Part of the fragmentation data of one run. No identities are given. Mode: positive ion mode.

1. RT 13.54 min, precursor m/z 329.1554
115.962	11.0
158.965	14.1
212.882	9.7
213.884	9.3
223.866	12.8
233.896	11.9
234.899	8.8
240.880	10.6
263.879	28.6
268.991	11.9
281.906	33.9
282.898	11.9
283.138	14.5
329.157	100.0

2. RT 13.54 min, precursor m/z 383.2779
87.048	8.7
90.977	13.1
185.009	6.3
216.067	8.7
216.923	9.9
286.974	9.0
310.811	5.4
324.985	8.1
338.324	7.5
338.348	11.3
340.037	7.8
340.775	8.4
344.012	6.6
383.276	100.0

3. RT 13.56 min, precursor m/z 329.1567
132.970	8.7
137.007	6.4
154.895	7.3
235.896	8.9
236.897	7.3
240.872	6.1
261.906	6.4
263.889	16.5
281.901	7.8
283.115	8.0
305.905	6.8
305.927	8.5
327.382	6.1
329.160	100.0

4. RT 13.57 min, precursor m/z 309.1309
80.948	29.9
87.043	8.2
100.110	6.7
115.964	6.7
140.902	19.9
165.016	6.2
195.102	6.7
231.010	8.5
239.140	7.0
265.885	8.5
270.282	10.9
307.151	10.6
307.247	6.2
309.129	100.0

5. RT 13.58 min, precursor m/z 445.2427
107.941	7.2
135.007	6.2
178.976	9.0
184.885	6.4
237.107	6.9
238.836	6.9
277.006	6.4
341.194	9.3
390.703	7.2
403.162	6.4
411.452	6.7
443.241	8.2
443.344	31.4
445.238	100.0

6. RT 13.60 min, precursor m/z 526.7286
90.975	20.7
163.907	12.2
190.903	100.0
208.912	22.6
209.916	18.5
224.989	11.1
291.936	10.7
312.869	12.6
470.526	14.8
507.348	12.6
507.475	10.7
523.600	12.2
524.322	55.6
524.823	10.7

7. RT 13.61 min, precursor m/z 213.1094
92.050	9.1
129.929	10.5
130.084	22.2
155.996	7.1
170.185	8.2
172.088	6.5
213.112	100.0

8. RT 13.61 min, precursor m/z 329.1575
90.980	7.6
139.005	7.3
142.121	7.3
162.905	15.4
190.974	7.6
208.917	10.7
228.902	7.6
240.874	8.6
245.885	13.0
263.895	13.3
281.902	14.1
283.906	12.2
284.905	12.0
329.160	100.0

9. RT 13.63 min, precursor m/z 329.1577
90.976	10.7
118.977	8.8
135.925	8.8
194.109	10.4
211.034	10.7
230.891	12.7
246.230	10.7
253.908	20.8
263.228	9.1
263.879	14.3
265.879	9.8
272.103	12.7
281.913	8.8
329.153	100.0

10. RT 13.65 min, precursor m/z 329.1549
90.976	26.7
190.905	12.7
235.900	14.5
245.875	26.2
251.905	13.1
263.887	26.2
266.170	16.7
280.903	15.8
282.904	14.0
283.157	17.7
296.186	15.8
327.178	11.8
327.389	12.2
329.155	100.0

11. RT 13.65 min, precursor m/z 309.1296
80.952	17.3
90.976	24.4
135.109	12.9
140.971	7.1
147.114	8.9
184.171	14.7
221.147	5.8
263.966	9.8
265.086	12.0
266.781	5.3
268.032	7.6
268.294	15.1
268.991	8.0
309.129	100.0

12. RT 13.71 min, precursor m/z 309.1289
80.947	17.8
82.947	10.9
90.976	11.7
109.101	14.8
119.057	8.7
156.010	11.3
172.979	9.6
175.149	11.7
185.899	11.7
212.208	8.7
240.901	9.6
242.839	15.2
271.043	11.3
309.131	100.0

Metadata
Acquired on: maXis
Sample: run type: blank
Data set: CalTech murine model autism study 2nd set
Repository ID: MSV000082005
